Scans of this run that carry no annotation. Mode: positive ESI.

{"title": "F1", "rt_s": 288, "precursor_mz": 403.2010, "peaks": [[231.1166,1000],[273.1317,647],[191.0458,329],[401.2206,255],[291.1413,194],[341.1646,184],[232.1224,116],[375.1742,112],[133.0724,107],[145.0778,102],[355.1783,100],[223.0452,98],[401.1860,95],[137.0710,91],[121.0362,86],[93.0368,83],[231.0826,78],[341.2027,78]]}

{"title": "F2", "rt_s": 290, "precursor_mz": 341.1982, "peaks": [[341.1989,1000],[339.1844,144],[81.0363,143],[105.0376,116],[157.0761,116],[161.1084,99],[107.0557,90],[147.0616,88],[325.2061,85],[171.0922,82],[158.9869,77],[133.0745,74],[217.0635,71],[247.1117,71],[121.0766,70],[143.0580,70],[150.9815,65],[176.1260,65]]}

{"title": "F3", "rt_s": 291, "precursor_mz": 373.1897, "peaks": [[231.1185,1000],[273.1311,423],[373.1892,412],[191.0486,233],[371.1713,202],[371.2084,192],[247.9157,119],[133.0718,109],[355.1718,91],[327.1815,85],[143.0612,72],[151.0485,71],[137.0327,69],[247.1165,68],[267.1265,68],[93.0401,66],[207.0821,66],[215.0404,64]]}

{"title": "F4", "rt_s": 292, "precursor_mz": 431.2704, "peaks": [[343.2140,1000],[344.2173,259],[325.2042,100],[231.1185,46],[326.2038,35],[105.0407,21],[345.2239,21],[159.0934,20],[371.2161,18],[119.0578,16],[177.0655,14],[121.0732,14],[106.0447,13],[343.1491,13],[429.2347,13],[79.0183,13],[163.0876,12],[339.1516,12]]}

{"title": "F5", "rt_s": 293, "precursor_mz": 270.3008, "peaks": [[270.3006,1000],[186.2007,315],[102.0968,36],[184.1838,28],[157.0770,22],[187.2052,22],[107.0556,14],[85.0663,12],[168.0674,12],[91.0222,12],[119.0568,12],[184.0982,11],[131.0583,10],[135.0895,10],[159.0942,9],[100.0798,9],[105.0373,9],[133.0740,8]]}

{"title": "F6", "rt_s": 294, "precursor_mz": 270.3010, "peaks": [[270.3008,1000],[186.2003,309],[102.0971,36],[187.2021,28],[184.1830,27],[187.1278,14],[145.0745,13],[147.0919,11],[81.0359,10],[119.0557,9],[133.0743,9],[159.0933,9],[105.0397,8],[157.0769,8],[226.2377,7],[199.1228,7],[146.0797,7],[143.0565,7]]}

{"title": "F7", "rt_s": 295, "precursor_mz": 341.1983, "peaks": [[341.1989,1000],[203.0866,141],[339.1794,134],[323.1891,68],[223.0457,52],[189.0684,51],[91.0209,47],[119.0573,47],[161.0733,44],[93.0403,37],[175.0910,35],[196.0153,35],[131.0599,34],[283.1891,33],[161.0040,32],[144.0624,31],[149.0679,31],[127.0081,30]]}

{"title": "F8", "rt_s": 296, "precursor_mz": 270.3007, "peaks": [[270.3009,1000],[186.2001,299],[187.2030,34],[102.0964,25],[119.0574,23],[93.0391,19],[129.0417,14],[133.0722,12],[105.0398,12],[187.1269,11],[107.0538,11],[147.0930,11],[155.0636,11],[171.0936,11],[199.1264,11],[184.1845,11],[175.1284,10],[145.0740,10]]}

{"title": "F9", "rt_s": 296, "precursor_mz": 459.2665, "peaks": [[343.2144,1000],[344.2167,259],[459.2649,111],[325.2054,86],[457.2440,73],[457.2859,48],[341.1953,42],[357.1634,38],[345.2169,37],[149.1079,37],[140.0453,36],[261.1367,35],[355.1466,34],[171.0945,33],[255.0836,32],[329.1711,31],[95.0169,31],[163.0916,31]]}

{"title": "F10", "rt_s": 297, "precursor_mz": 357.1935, "peaks": [[357.1938,1000],[355.1794,695],[243.1193,597],[325.1682,101],[244.1208,95],[231.1175,92],[257.1394,79],[339.1797,74],[233.0958,69],[155.0639,69],[193.0364,66],[119.0596,63],[229.1057,61],[299.1498,54],[135.0948,54],[157.0751,54],[131.0624,53],[137.0683,53]]}

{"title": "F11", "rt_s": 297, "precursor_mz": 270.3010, "peaks": [[270.3007,1000],[186.2004,411],[187.2037,37],[173.1097,34],[102.0974,32],[184.1832,28],[143.0564,22],[199.1237,21],[147.0923,20],[131.0573,17],[81.0367,17],[115.0278,16],[95.0502,16],[161.1062,16],[187.1263,16],[105.0384,15],[91.0212,15],[159.0927,15]]}

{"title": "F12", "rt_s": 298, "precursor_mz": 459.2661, "peaks": [[343.2141,1000],[344.2197,225],[457.2463,113],[459.2611,85],[403.1718,72],[153.0660,64],[173.0737,54],[213.1075,53],[205.1028,48],[341.2018,46],[325.2008,44],[135.0912,42],[441.2509,41],[385.1604,39],[231.0371,38],[151.0502,37],[171.0909,37],[121.0754,36]]}

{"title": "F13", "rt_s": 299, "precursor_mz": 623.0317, "peaks": [[623.0316,1000],[540.0043,773],[477.9860,295],[558.0155,245],[393.9638,173],[475.9893,158],[455.9838,126],[415.9655,113],[413.9703,106],[541.0055,95],[331.9435,85],[351.9478,64],[289.9299,56],[457.9780,48]]}

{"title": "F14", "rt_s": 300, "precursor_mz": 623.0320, "peaks": [[623.0322,1000],[540.0032,816],[477.9852,299],[558.0139,269],[475.9901,182],[393.9632,179],[455.9822,159],[413.9706,108],[415.9661,103],[541.0047,99],[331.9427,93],[351.9503,68],[289.9301,50],[457.9780,49],[329.9485,40],[373.9578,38],[287.9353,37],[353.9465,36]]}

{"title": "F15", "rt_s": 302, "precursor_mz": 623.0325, "peaks": [[623.0320,1000],[540.0036,856],[477.9847,334],[558.0148,268],[475.9899,191],[393.9622,186],[455.9801,159],[415.9653,124],[413.9703,113],[331.9427,109],[541.0054,85],[351.9521,82],[289.9300,64],[457.9778,60],[353.9460,45],[329.9493,44],[395.9600,38],[287.9341,36]]}

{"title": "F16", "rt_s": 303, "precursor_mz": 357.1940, "peaks": [[357.1939,1000],[355.1778,377],[233.0981,135],[339.1815,104],[121.0369,90],[243.1174,88],[145.0729,75],[355.2156,75],[107.0552,69],[133.0750,67],[159.0937,63],[231.1187,63],[137.0714,61],[259.0854,59],[195.0134,57],[209.0251,57],[341.1972,56],[105.0392,50]]}

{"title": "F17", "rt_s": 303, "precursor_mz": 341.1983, "peaks": [[341.1977,1000],[119.0561,209],[339.1815,194],[121.0729,180],[133.0741,143],[159.0909,117],[105.0403,112],[145.0737,104],[110.0318,95],[131.0582,90],[163.0893,90],[95.0537,83],[149.0694,82],[147.0906,79],[107.0536,79],[143.0593,72],[93.0372,70],[325.2016,70]]}

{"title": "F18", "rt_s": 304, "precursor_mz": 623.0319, "peaks": [[623.0314,1000],[540.0035,806],[477.9848,288],[558.0154,272],[475.9907,195],[393.9635,173],[455.9824,134],[415.9666,99],[413.9704,99],[331.9439,87],[541.0067,79],[351.9507,69],[289.9291,58],[457.9808,43],[395.9584,36]]}

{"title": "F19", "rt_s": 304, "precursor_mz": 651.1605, "peaks": [[651.1595,1000],[343.2149,67],[335.1305,39],[137.0707,35],[344.2212,32],[107.0537,31],[329.1978,31],[339.1829,29],[328.1855,27],[149.0708,27],[333.1182,24],[163.0879,24],[331.1396,21],[331.1042,20],[193.1020,20],[329.1591,19],[649.3698,18],[199.1259,17]]}

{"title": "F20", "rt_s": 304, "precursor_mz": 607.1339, "peaks": [[607.1351,1000],[161.0723,129],[343.2159,94],[289.0892,83],[175.0913,75],[121.0740,71],[605.3654,67],[217.0591,66],[107.0543,65],[233.1275,65],[291.1392,63],[133.0743,62],[347.1522,61],[411.1526,58],[201.1497,55],[285.2021,55],[149.0722,52],[199.1272,47]]}

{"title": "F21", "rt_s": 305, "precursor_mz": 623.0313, "peaks": [[623.0316,1000],[540.0036,777],[477.9849,312],[558.0152,228],[475.9893,173],[393.9637,159],[455.9824,156],[415.9657,97],[413.9695,95],[331.9442,93],[541.0068,86],[351.9511,64],[289.9310,59],[457.9771,53],[478.9836,39],[329.9472,39],[353.9489,39],[395.9593,38]]}

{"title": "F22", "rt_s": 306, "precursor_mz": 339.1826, "peaks": [[339.1836,1000],[121.0724,228],[133.0741,216],[137.0705,190],[107.0551,179],[159.0927,163],[137.1065,148],[265.0593,124],[337.1723,123],[135.0906,115],[93.0388,112],[84.9237,111],[231.0398,111],[296.3091,107],[175.0870,106],[183.0939,106],[125.0065,103],[223.0074,102]]}

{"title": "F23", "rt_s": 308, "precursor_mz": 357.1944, "peaks": [[357.1939,1000],[355.1778,325],[121.0715,111],[171.0956,85],[339.1806,81],[147.0907,78],[109.0350,54],[202.0856,54],[315.1382,53],[84.9265,52],[131.0597,50],[144.9065,49],[145.0771,47],[93.0374,44],[159.0934,43],[327.1791,40],[201.1066,39],[259.1113,39]]}

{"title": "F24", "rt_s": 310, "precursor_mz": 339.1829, "peaks": [[339.1804,1000],[119.0571,512],[173.1103,307],[149.0708,266],[121.0747,256],[337.1781,230],[145.0782,217],[163.0861,212],[156.0694,205],[220.9312,205],[131.0590,197],[223.0489,194],[143.0673,189],[137.0669,187],[215.0721,187],[267.1948,184],[234.9186,182],[121.0423,179]]}

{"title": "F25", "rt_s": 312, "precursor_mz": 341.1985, "peaks": [[341.1976,1000],[339.1830,76],[133.0743,35],[121.0731,33],[107.0574,33],[201.0682,31],[171.0940,30],[81.0361,27],[149.0732,26],[137.0703,25],[161.0715,25],[159.0574,25],[325.2059,24],[279.1227,24],[166.0736,22],[163.0877,20],[211.1354,20],[173.0718,20]]}

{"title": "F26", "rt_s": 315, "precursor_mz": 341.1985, "peaks": [[341.1987,1000],[339.1827,125],[325.2006,117],[159.0900,88],[133.0739,70],[93.0380,67],[149.0695,60],[323.1848,59],[161.0723,54],[105.0398,42],[174.9982,41],[163.0906,40],[205.0124,40],[159.0582,39],[289.0885,39],[326.2125,38],[227.0449,36],[241.1414,36]]}

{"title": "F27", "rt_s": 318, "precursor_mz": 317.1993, "peaks": [[145.0754,1000],[93.0369,730],[105.0399,665],[161.0715,625],[133.0738,609],[157.0775,589],[107.0562,582],[131.0581,572],[119.0574,555],[171.0937,504],[159.0927,496],[135.0896,492],[81.0354,476],[201.1071,467],[121.0365,452],[173.1098,422],[173.0733,412],[143.0607,403]]}

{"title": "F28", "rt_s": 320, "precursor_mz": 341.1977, "peaks": [[341.1963,1000],[339.1797,250],[323.1835,217],[180.0712,105],[324.1867,102],[137.0699,100],[147.0901,96],[81.0359,85],[131.0603,75],[217.0159,71],[186.9031,68],[165.0355,65],[121.0718,62],[109.0348,61],[187.0899,61],[225.1461,60],[84.9246,57],[125.9616,54]]}

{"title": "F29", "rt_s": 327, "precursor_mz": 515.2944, "peaks": [[343.2151,1000],[195.0421,348],[344.2191,260],[513.2853,106],[325.2037,66],[133.0744,42],[341.1963,41],[193.1039,34],[196.0456,31],[93.0380,30],[173.0733,29],[515.2929,28],[107.0530,26],[189.1025,24],[330.0558,24],[385.2395,24],[165.0280,24],[177.1048,23]]}

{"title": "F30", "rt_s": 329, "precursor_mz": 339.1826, "peaks": [[339.1833,1000],[91.0236,90],[197.1166,80],[81.0303,74],[138.9847,65],[187.0898,63],[169.0793,62],[165.1058,60],[112.9598,60],[319.1756,59],[105.0388,57],[133.0752,57],[213.0807,57],[184.0977,57],[93.0386,55],[137.0698,55],[145.0712,54],[199.1293,49]]}

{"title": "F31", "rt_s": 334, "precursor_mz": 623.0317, "peaks": [[623.0313,1000],[540.0037,902],[477.9852,339],[558.0146,318],[393.9634,228],[475.9891,217],[455.9816,190],[415.9651,140],[413.9692,137],[331.9435,114],[541.0069,100],[351.9489,74],[289.9297,70],[457.9778,61],[287.9334,48],[269.9229,47],[395.9600,46],[353.9447,46]]}

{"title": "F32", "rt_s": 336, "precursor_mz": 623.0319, "peaks": [[623.0320,1000],[540.0037,859],[477.9855,313],[558.0150,254],[393.9628,189],[475.9895,171],[455.9832,161],[413.9696,124],[415.9665,110],[541.0053,108],[331.9429,102],[351.9499,85],[289.9300,53],[457.9791,46],[478.9833,41],[329.9474,39],[291.9258,38],[269.9241,37]]}

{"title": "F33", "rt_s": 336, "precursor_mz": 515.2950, "peaks": [[343.2137,1000],[195.0427,387],[344.2175,238],[325.2035,62],[345.2207,35],[513.2856,31],[326.2066,29],[231.1210,29],[515.2880,23],[196.0443,21],[189.0696,20],[137.0708,18],[339.1107,14],[145.0743,13],[198.0773,13],[277.0926,13],[247.1156,13],[225.0639,12]]}

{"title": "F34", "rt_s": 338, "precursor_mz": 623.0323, "peaks": [[623.0327,1000],[540.0038,822],[477.9852,312],[558.0145,284],[393.9626,181],[475.9891,178],[455.9830,154],[415.9655,113],[413.9713,106],[541.0070,105],[331.9430,67],[351.9496,65],[289.9310,61],[457.9784,54],[478.9820,42],[269.9213,37],[290.9130,35]]}

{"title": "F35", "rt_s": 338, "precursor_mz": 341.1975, "peaks": [[341.1991,1000],[339.1859,147],[173.0719,49],[285.2056,39],[243.1169,38],[149.0710,37],[105.0390,30],[159.0924,30],[161.0743,29],[163.0023,27],[207.0103,27]]}

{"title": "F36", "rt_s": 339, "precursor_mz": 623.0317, "peaks": [[623.0323,1000],[540.0038,838],[477.9850,315],[558.0145,273],[475.9890,192],[393.9631,179],[455.9822,168],[415.9661,123],[413.9706,114],[541.0061,96],[331.9431,85],[351.9505,64],[457.9815,54],[289.9290,50],[287.9341,44],[290.9169,39],[373.9566,37],[353.9458,37]]}

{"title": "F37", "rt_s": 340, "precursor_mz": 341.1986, "peaks": [[341.1985,1000],[339.1848,113],[105.0037,60],[137.0671,54],[243.1158,54],[159.0944,53],[197.0263,53],[143.0564,52],[119.0547,50],[161.0749,50],[189.0682,48],[123.0887,41],[225.1053,41],[98.9451,40],[123.0539,38],[105.0415,37],[285.2062,37],[163.0500,36]]}

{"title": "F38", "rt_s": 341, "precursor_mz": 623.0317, "peaks": [[623.0318,1000],[540.0038,806],[477.9845,300],[558.0151,299],[475.9890,198],[455.9819,166],[393.9624,161],[415.9659,116],[413.9685,104],[331.9427,102],[541.0068,88],[351.9497,79],[457.9765,57],[289.9303,50],[269.9226,37],[353.9468,35],[559.0209,34]]}

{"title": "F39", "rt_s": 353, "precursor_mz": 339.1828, "peaks": [[339.1833,1000],[323.1871,78],[109.0328,64],[143.0564,56],[145.0789,54],[272.9341,45],[157.0744,41],[165.0228,41],[105.0379,39],[129.0417,36],[219.0114,36],[296.3237,36],[159.0540,35],[337.1842,34]]}

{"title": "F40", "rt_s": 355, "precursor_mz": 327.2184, "peaks": [[327.2178,1000],[161.0698,145],[213.1087,125],[95.0544,115],[191.0861,113],[185.1104,97],[209.1061,97],[149.0706,91],[159.0928,90],[157.0789,81],[161.1075,76],[217.1005,76],[204.0966,74],[137.0718,72],[170.0862,72],[143.0610,69],[197.1105,69],[169.0760,66]]}

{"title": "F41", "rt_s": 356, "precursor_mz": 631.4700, "peaks": [[327.2186,1000],[328.2222,232],[343.1846,141],[361.1963,64],[306.1983,63],[315.2039,52],[611.4138,45],[344.1878,35],[325.1730,35],[306.6999,26],[345.2299,26],[329.2256,26],[315.7061,23],[324.2098,19],[612.4158,19],[269.2122,18],[379.2077,18],[362.1997,16]]}

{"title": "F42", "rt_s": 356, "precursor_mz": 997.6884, "peaks": [[693.4426,1000],[407.2039,625],[389.1923,582],[694.4460,478],[371.1809,444],[408.2073,144],[390.1958,136],[425.2150,135],[695.4478,117],[372.1843,103],[426.2184,30],[409.2086,26],[269.2120,24],[343.1841,22],[391.1976,22],[696.4497,20],[373.1856,15],[697.4363,14]]}

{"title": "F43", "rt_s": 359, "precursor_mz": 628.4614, "peaks": [[327.2184,1000],[343.1844,167],[328.2217,134],[306.1983,128],[315.2038,110],[361.1959,89],[611.4130,85],[306.7002,61],[315.7056,53],[324.2095,39],[612.4169,39],[344.1875,34],[325.1733,33],[269.2120,30],[345.2300,27],[379.2065,24],[362.1992,21],[324.7113,18]]}

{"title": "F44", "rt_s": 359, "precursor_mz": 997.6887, "peaks": [[693.4420,1000],[407.2036,854],[389.1926,792],[371.1810,623],[694.4456,450],[425.2147,202],[390.1955,179],[408.2070,176],[372.1849,136],[695.4486,122],[426.2190,45],[343.1859,35],[269.2117,34],[409.2075,30],[391.1984,30],[373.1845,22],[696.4487,22],[697.4388,15]]}

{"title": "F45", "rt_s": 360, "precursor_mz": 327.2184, "peaks": [[327.2197,1000],[109.0708,117],[119.0564,114],[310.3005,102],[183.0914,100],[147.0912,98],[145.0752,95],[157.0774,95],[269.2092,84],[131.0598,82],[129.0404,74],[161.0718,69],[105.0383,68],[107.0563,66],[106.0370,65],[325.2013,64],[156.0659,60],[114.0055,55]]}

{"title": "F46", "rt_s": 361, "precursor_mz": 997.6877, "peaks": [[693.4418,1000],[407.2039,629],[389.1921,568],[371.1807,455],[694.4470,427],[425.2147,170],[390.1957,162],[408.2087,141],[695.4461,100],[372.1853,88],[426.2163,46],[269.2129,40],[696.4502,27],[391.1955,24],[409.2092,23],[343.1854,22],[373.1843,16],[375.1750,14]]}

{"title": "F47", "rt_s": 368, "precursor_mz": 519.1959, "peaks": [[519.1964,1000],[371.1746,156],[372.1785,36],[289.0909,11],[373.1832,9],[271.0814,8]]}

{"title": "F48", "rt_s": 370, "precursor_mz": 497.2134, "peaks": [[148.9983,1000],[83.0516,200],[150.0015,104],[101.0648,93],[167.0100,37],[84.0546,14],[121.0007,13]]}

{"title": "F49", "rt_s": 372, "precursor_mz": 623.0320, "peaks": [[623.0319,1000],[540.0037,883],[477.9856,294],[558.0154,264],[393.9633,183],[475.9897,180],[455.9829,143],[415.9668,121],[413.9716,109],[541.0070,98],[331.9444,81],[351.9507,57],[457.9801,53],[289.9301,48],[478.9838,39],[559.0182,37],[269.9210,36]]}

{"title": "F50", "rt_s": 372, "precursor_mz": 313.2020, "peaks": [[313.2022,1000],[107.0556,143],[105.0401,120],[135.0544,117],[189.0690,115],[131.0563,113],[201.1061,107],[121.0711,103],[137.0710,89],[133.0767,84],[147.0930,78],[161.0723,69],[137.1073,68],[232.0675,67],[145.0746,67],[169.0815,67],[159.0930,63],[199.0908,61]]}

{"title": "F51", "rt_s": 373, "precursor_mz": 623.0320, "peaks": [[623.0318,1000],[540.0040,759],[477.9850,280],[558.0143,253],[475.9896,173],[393.9630,170],[455.9819,138],[413.9704,106],[415.9661,101],[541.0073,91],[331.9429,81],[351.9515,60],[289.9310,49],[457.9787,40]]}

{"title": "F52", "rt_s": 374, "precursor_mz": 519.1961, "peaks": [[519.1960,1000],[371.1743,193],[372.1777,39],[517.3712,21],[289.0884,13],[197.0629,10],[373.1847,9],[517.3141,9],[163.0853,9],[266.0938,9],[343.1866,8],[197.0928,8],[210.0589,7],[305.0235,7],[309.1333,7],[151.0865,7],[215.0493,7],[324.1560,7]]}

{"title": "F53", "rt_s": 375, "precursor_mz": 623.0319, "peaks": [[623.0314,1000],[540.0037,744],[477.9851,314],[558.0153,232],[393.9622,178],[475.9888,160],[455.9821,137],[415.9649,107],[413.9708,105],[331.9434,92],[541.0054,75],[351.9506,68],[457.9790,54],[325.2025,48],[289.9294,47],[395.9593,38],[269.9210,36]]}

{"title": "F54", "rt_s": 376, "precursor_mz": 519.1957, "peaks": [[519.1951,1000],[371.1783,205],[271.0759,40],[372.1750,38],[121.0706,37],[151.0867,25],[373.1837,21],[366.1725,21],[258.1016,20],[201.1048,19],[201.1406,19],[285.0821,18],[507.1021,18],[517.3724,18]]}

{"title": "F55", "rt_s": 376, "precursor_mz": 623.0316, "peaks": [[623.0317,1000],[540.0034,859],[477.9846,326],[558.0154,279],[475.9898,191],[393.9632,188],[455.9832,147],[413.9704,131],[415.9650,121],[331.9433,108],[541.0060,104],[351.9507,84],[289.9287,65],[457.9772,64],[373.9567,48],[269.9214,42],[311.9344,42],[290.9145,41]]}

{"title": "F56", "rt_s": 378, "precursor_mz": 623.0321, "peaks": [[623.0315,1000],[540.0038,876],[477.9844,310],[558.0142,253],[475.9892,198],[393.9638,193],[455.9821,134],[415.9665,126],[413.9701,115],[541.0049,100],[331.9438,96],[351.9501,67],[457.9777,60],[289.9300,55],[333.9377,41],[291.9265,38],[290.9158,38],[269.9226,38]]}

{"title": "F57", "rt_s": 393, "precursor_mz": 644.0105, "peaks": [[325.2022,1000],[341.1982,375],[326.2067,151],[342.2017,122],[327.2124,107],[339.1838,100],[644.0169,97],[503.5063,58],[328.2247,51],[328.1861,50],[343.1914,47],[161.0685,41],[264.2578,37],[334.1312,34],[280.2468,34],[518.4935,34],[520.5104,33],[129.0417,32]]}

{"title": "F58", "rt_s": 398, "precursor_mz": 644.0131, "peaks": [[325.2013,1000],[326.2033,445],[341.1976,298],[342.2022,265],[327.2102,170],[644.0054,133],[520.5090,131],[264.2557,127],[147.0537,115],[339.1819,106],[157.0767,101],[149.0690,95],[641.4017,85],[357.1904,83],[277.1304,76],[341.1478,75],[155.0654,70],[287.1853,68]]}

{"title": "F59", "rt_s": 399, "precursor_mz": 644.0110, "peaks": [[325.2048,1000],[341.1983,294],[502.4925,199],[644.0121,160],[326.2122,140],[304.8988,139],[520.5112,130],[327.2126,92],[641.3989,91],[125.0315,82],[327.2414,75],[521.5103,74],[280.2505,72],[264.2555,71],[309.1010,69],[340.1777,68],[201.1031,61],[343.2116,61]]}

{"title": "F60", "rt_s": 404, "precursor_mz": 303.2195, "peaks": [[105.0388,1000],[145.0752,930],[133.0741,854],[159.0934,798],[107.0555,597],[119.0572,558],[173.1096,532],[163.0899,498],[121.0728,496],[109.0707,419],[147.0909,391],[93.0377,372],[81.0357,370],[135.0901,360],[187.1259,360],[131.0582,345],[157.0770,310],[123.0526,277]]}

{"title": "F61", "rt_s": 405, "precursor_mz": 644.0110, "peaks": [[325.2041,1000],[341.1979,488],[326.2042,203],[343.2114,180],[644.0105,154],[342.2020,134],[520.5052,128],[502.4999,100],[327.2191,100],[137.0676,96],[264.2549,78],[327.1875,78],[343.1691,68],[109.0722,66],[331.1748,62],[262.2396,61],[339.1410,61],[343.0657,57]]}

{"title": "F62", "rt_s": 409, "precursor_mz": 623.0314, "peaks": [[623.0312,1000],[540.0034,828],[477.9850,320],[558.0156,289],[393.9629,216],[475.9895,204],[455.9824,159],[413.9702,112],[415.9655,105],[331.9437,102],[541.0066,94],[351.9506,68],[289.9304,59],[457.9760,54],[353.9455,43],[269.9228,42],[329.9492,41],[395.9589,40]]}

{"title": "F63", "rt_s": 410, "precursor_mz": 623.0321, "peaks": [[623.0319,1000],[540.0038,842],[477.9852,312],[558.0142,283],[475.9891,199],[393.9633,195],[455.9813,164],[415.9655,131],[331.9417,127],[413.9702,113],[541.0060,93],[351.9502,65],[457.9790,55],[289.9300,52],[311.9358,42],[478.9830,39],[395.9568,39],[269.9218,37]]}

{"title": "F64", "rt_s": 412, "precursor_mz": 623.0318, "peaks": [[623.0321,1000],[540.0038,876],[477.9853,325],[558.0153,288],[475.9901,205],[393.9625,188],[455.9826,176],[413.9692,117],[415.9661,115],[331.9426,100],[541.0068,94],[351.9500,68],[289.9307,63],[457.9790,57],[269.9227,45],[478.9849,42],[329.9477,39],[353.9473,38]]}

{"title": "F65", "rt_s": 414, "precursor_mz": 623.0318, "peaks": [[623.0324,1000],[540.0036,824],[477.9864,318],[558.0156,268],[393.9635,192],[475.9895,182],[455.9818,168],[413.9695,134],[415.9647,116],[541.0063,101],[331.9425,87],[351.9496,85],[457.9798,56],[478.9831,44],[289.9297,43],[559.0175,41],[395.9586,37]]}

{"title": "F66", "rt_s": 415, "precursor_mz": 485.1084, "peaks": [[485.1089,1000],[483.3049,115],[137.0679,36],[391.1546,23],[437.0584,22],[351.1475,21],[212.0808,20],[482.3232,20],[181.9695,19]]}

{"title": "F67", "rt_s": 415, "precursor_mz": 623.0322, "peaks": [[623.0319,1000],[540.0037,821],[477.9855,339],[558.0146,261],[393.9625,181],[475.9891,172],[455.9817,150],[413.9704,111],[415.9654,110],[541.0076,92],[331.9415,82],[351.9486,71],[457.9776,51],[289.9304,51],[353.9460,48],[395.9597,39],[269.9211,38],[559.0170,38]]}

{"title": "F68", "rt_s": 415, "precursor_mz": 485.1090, "peaks": [[485.1091,1000],[483.3057,200],[483.2640,58],[147.0585,55],[121.0362,50],[251.0309,41],[104.0755,39],[298.2290,35],[233.0791,34],[227.1196,34],[443.1454,34]]}

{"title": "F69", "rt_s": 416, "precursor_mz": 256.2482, "peaks": [[256.2484,1000],[102.0605,139],[116.0772,133],[88.0426,96],[144.1141,61],[254.2388,53],[79.0206,46],[233.0561,44],[86.9420,41],[112.0934,40],[95.0595,39],[100.0423,39]]}

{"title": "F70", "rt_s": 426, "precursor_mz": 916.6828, "peaks": [[916.6844,1000],[104.0757,782],[510.3879,341],[184.0500,205],[587.5453,134],[511.4040,117],[105.0804,99],[898.6721,84],[226.9302,70],[379.2429,63],[158.9394,60],[285.2044,59],[131.0588,56]]}

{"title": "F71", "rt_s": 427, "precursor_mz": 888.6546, "peaks": [[888.6514,1000],[510.3879,320],[104.0759,302],[482.3564,239],[520.5048,172],[184.0530,140],[511.4038,100],[492.3739,79],[871.6470,70],[226.9342,67],[273.1311,65],[271.1542,51],[158.9432,50],[885.4901,50],[521.4950,48],[105.0787,47],[297.1167,47],[165.0680,46]]}

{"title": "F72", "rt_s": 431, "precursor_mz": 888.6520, "peaks": [[888.6517,1000],[104.0766,518],[510.3910,308],[482.3586,270],[184.0537,200],[520.5024,107],[105.0784,91],[502.4887,80],[572.3417,76],[484.3625,75],[545.3193,71],[870.6442,71],[203.0903,67],[163.0927,64],[339.1808,60],[135.0935,55],[261.0955,55],[267.0765,54]]}

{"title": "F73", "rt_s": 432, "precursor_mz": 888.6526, "peaks": [[888.6501,1000],[104.0761,461],[510.3928,334],[482.3593,304],[184.0499,237],[520.5050,123],[511.3962,117],[871.6347,80],[483.3569,78],[572.3518,73],[870.6406,72],[357.1893,66],[343.2149,61],[215.1250,59],[562.3295,55],[185.0702,52],[159.0533,50],[245.1387,48]]}

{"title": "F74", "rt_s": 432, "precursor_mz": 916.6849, "peaks": [[916.6841,1000],[510.3891,475],[104.0761,463],[184.0510,198],[511.3934,112],[548.5372,108],[898.6802,75],[492.3763,73],[121.0342,67],[913.5327,60],[368.0446,50],[288.1149,48],[914.6790,48],[899.6774,45],[914.5461,40],[549.5436,40],[757.3674,40]]}

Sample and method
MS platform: maXis
Preparation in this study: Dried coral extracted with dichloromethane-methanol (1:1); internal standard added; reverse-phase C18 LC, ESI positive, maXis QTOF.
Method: C18 reverse phase, ESI positive, maXis
Run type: standard
Extract: dichloromethane-methanol (1:1)
Project: Sarcophyton coral samples from Palau
